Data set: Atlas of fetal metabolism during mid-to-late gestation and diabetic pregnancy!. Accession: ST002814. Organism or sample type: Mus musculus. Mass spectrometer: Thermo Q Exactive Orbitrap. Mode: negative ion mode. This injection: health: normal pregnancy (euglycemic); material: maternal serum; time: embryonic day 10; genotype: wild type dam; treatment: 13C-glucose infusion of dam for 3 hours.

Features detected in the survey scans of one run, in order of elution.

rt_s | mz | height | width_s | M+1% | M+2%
1255 | 158.9424 | 3.5e4 | 261 | - | -
1255 | 438.8588 | 1.2e4 | 247 | - | -
1259 | 251.9460 | 4.4e4 | 233 | - | -
1259 | 255.9175 | 3.1e4 | 240 | - | -
1259 | 224.9144 | 2.8e4 | 269 | - | -
1259 | 416.8306 | 1.9e4 | 183 | - | -
1262 | 514.7979 | 1.7e4 | 164 | - | -
1266 | 520.8063 | 2.2e4 | 236 | - | -
1266 | 436.8643 | 1.3e4 | 250 | - | -
1266 | 338.8999 | 1.0e4 | 187 | - | -
1270 | 183.0285 | 8.1e4 | 70 | - | -
1270 | 336.8664 | 6.7e4 | 265 | - | -
1270 | 182.9554 | 6.5e4 | 143 | - | -
1270 | 354.9018 | 1.9e4 | 236 | - | -
1270 | 492.8580 | 1.7e4 | 176 | - | -
1270 | 372.9130 | 1.6e4 | 198 | - | -
1270 | 234.9559 | 1.2e4 | 230 | - | -
1273 | 120.9706 | 2.1e5 | 340 | - | -
1273 | 292.9151 | 3.4e4 | 198 | - | -
1273 | 343.9933 | 2.5e4 | 21 | - | -
1273 | 436.8236 | 2.3e4 | 285 | - | -
1273 | 138.9812 | 1.7e4 | 302 | - | -
1273 | 312.9023 | 1.3e4 | 216 | - | -
1273 | 386.8450 | 1.3e4 | 244 | - | -
1273 | 356.8649 | 1.1e4 | 198 | - | -
1277 | 254.9296 | 3.1e4 | 219 | - | -
1277 | 184.9514 | 2.3e4 | 253 | - | -
1277 | 174.9455 | 1.5e4 | 266 | - | -
1277 | 377.8581 | 1.3e4 | 219 | - | -
1277 | 408.8355 | 1.2e4 | 186 | - | -
1277 | 123.9448 | 1.1e4 | 18 | - | -
1280 | 182.9369 | 7.8e4 | 38 | - | -
1280 | 154.9456 | 3.9e4 | 239 | - | -
1280 | 492.8330 | 2.0e4 | 194 | - | -
1280 | 566.8379 | 1.4e4 | 204 | - | -
1280 | 352.8818 | 1.1e4 | 158 | - | -
1284 | 184.9326 | 2.9e4 | 159 | - | -
1284 | 352.8942 | 1.9e4 | 223 | - | -
1284 | 94.9689 | 1.9e4 | 149 | - | -
1284 | 526.8455 | 1.4e4 | 198 | - | -
